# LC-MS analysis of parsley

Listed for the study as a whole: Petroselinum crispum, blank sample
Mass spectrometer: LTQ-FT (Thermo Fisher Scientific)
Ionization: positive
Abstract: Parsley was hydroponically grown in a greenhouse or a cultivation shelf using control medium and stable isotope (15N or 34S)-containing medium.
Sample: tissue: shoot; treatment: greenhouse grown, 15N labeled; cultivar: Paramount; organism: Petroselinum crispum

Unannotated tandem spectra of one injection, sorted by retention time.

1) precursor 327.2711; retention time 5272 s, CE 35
- ABUNDANT: 311.187
- LESS ABUNDANT: 197.100; 250.965; 252.985; 255.008; 283.197; 293.308
- LOW ABUNDANCE: 136.831; 269.107; 297.282

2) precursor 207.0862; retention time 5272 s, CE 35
- ABUNDANT: 133.065; 151.032; 176.140; 188.961
- LESS ABUNDANT: 88.973; 128.877; 145.063; 146.915; 177.102; 179.053

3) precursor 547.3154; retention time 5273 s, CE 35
- ABUNDANT: 405.295; 406.283
- LESS ABUNDANT: 407.389; 529.331; 530.348
- LOW ABUNDANCE: 338.343; 382.326; 388.391; 502.764; 504.171

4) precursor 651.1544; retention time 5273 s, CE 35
- ABUNDANT: 271.054; 272.160; 520.227
- LESS ABUNDANT: 434.019; 519.090; 565.964; 633.649; 634.632
- LOW ABUNDANCE: 591.257; 593.443

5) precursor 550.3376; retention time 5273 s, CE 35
- ABUNDANT: 407.382; 408.401
- LESS ABUNDANT: 532.360
- LOW ABUNDANCE: 531.557

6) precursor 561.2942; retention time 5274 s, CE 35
- ABUNDANT: 419.194; 501.223; 543.500
- LESS ABUNDANT: 393.195; 405.215; 514.904; 515.608; 525.279; 533.308; 542.526

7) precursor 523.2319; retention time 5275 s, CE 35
- ABUNDANT: 185.017; 505.323
- LESS ABUNDANT: 184.091
- LOW ABUNDANCE: 337.363

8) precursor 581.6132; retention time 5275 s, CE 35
- ABUNDANT: 269.234; 287.316; 341.285; 411.108
- LESS ABUNDANT: 313.286; 393.375; 439.293; 465.113; 483.114; 563.190

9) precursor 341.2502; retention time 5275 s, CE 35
- ABUNDANT: 323.307
- LOW ABUNDANCE: 120.987; 135.056; 173.095; 181.133; 247.214; 283.043; 299.301; 305.177; 322.697

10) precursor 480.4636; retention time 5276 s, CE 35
- ABUNDANT: 339.177; 382.818; 437.294; 463.010
- LESS ABUNDANT: 350.346; 406.132; 439.186; 444.298; 447.933; 452.080

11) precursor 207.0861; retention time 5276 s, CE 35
- ABUNDANT: 133.023; 151.068; 176.100; 189.046
- LESS ABUNDANT: 88.895; 128.927; 144.932; 146.810; 176.996; 179.000

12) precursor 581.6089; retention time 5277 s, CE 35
- ABUNDANT: 287.178; 341.271; 411.258
- LESS ABUNDANT: 269.101; 313.240; 393.310; 439.271; 465.358; 483.309; 563.294

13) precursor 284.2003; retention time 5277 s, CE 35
- ABUNDANT: 156.978; 200.122; 256.250
- LESS ABUNDANT: 129.862; 156.060; 168.065; 186.047; 199.071; 242.167; 266.222

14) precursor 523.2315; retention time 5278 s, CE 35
- ABUNDANT: 185.101; 505.376
- LESS ABUNDANT: 504.699
- LOW ABUNDANCE: 184.055; 337.408

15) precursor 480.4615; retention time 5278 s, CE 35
- ABUNDANT: 434.338; 462.253; 463.319
- LESS ABUNDANT: 250.928; 277.177; 281.264; 307.264; 339.170; 422.105; 444.248

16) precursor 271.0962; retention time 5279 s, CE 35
- ABUNDANT: 203.029

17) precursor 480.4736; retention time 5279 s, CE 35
- ABUNDANT: 421.343; 423.249; 462.333
- LESS ABUNDANT: 292.188; 307.179; 375.094; 412.119; 420.298; 444.962; 463.428

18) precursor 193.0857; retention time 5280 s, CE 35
- ABUNDANT: 160.996
- LOW ABUNDANCE: 133.051; 163.040; 165.078; 175.063

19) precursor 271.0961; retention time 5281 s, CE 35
- ABUNDANT: 203.006

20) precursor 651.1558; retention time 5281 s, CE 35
- ABUNDANT: 271.024; 272.049; 520.125
- LESS ABUNDANT: 519.103; 566.051
- LOW ABUNDANCE: 434.002; 502.117; 632.978; 633.650; 634.343

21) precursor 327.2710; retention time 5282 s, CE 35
- ABUNDANT: 311.155
- LESS ABUNDANT: 174.977; 250.869; 252.992; 255.054
- LOW ABUNDANCE: 197.075; 269.162; 282.956; 287.851; 297.179

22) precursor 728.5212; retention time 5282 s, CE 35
- ABUNDANT: 531.355; 599.264; 674.744; 697.829; 710.683; 711.473
- LESS ABUNDANT: 515.194; 583.440; 640.343; 693.335

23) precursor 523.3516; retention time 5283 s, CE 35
- ABUNDANT: 185.057; 505.442
- LESS ABUNDANT: 337.169

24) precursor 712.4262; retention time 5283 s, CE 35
- ABUNDANT: 515.310; 599.508; 600.534
- LESS ABUNDANT: 283.253; 307.260; 532.679; 676.474
- LOW ABUNDANCE: 551.341; 626.449; 652.625

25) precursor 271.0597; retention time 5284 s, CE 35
- ABUNDANT: 203.023

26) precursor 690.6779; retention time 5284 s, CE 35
- ABUNDANT: 443.221; 471.114; 472.428; 630.201; 672.385; 673.233
- LESS ABUNDANT: 553.167; 602.479; 633.573; 647.633

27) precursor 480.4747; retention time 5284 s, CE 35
- ABUNDANT: 462.411; 463.267
- LESS ABUNDANT: 251.060; 283.321; 319.256; 394.830; 412.167; 416.359; 420.333; 422.369

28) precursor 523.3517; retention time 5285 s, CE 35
- ABUNDANT: 185.012; 505.507
- LESS ABUNDANT: 337.342

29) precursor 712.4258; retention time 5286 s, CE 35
- ABUNDANT: 515.268; 599.604; 600.563
- LESS ABUNDANT: 307.178; 532.190; 533.064; 693.619
- LOW ABUNDANCE: 409.461; 675.691; 695.387

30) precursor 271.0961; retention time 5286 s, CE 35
- ABUNDANT: 203.039; 203.955
- LOW ABUNDANCE: 254.137
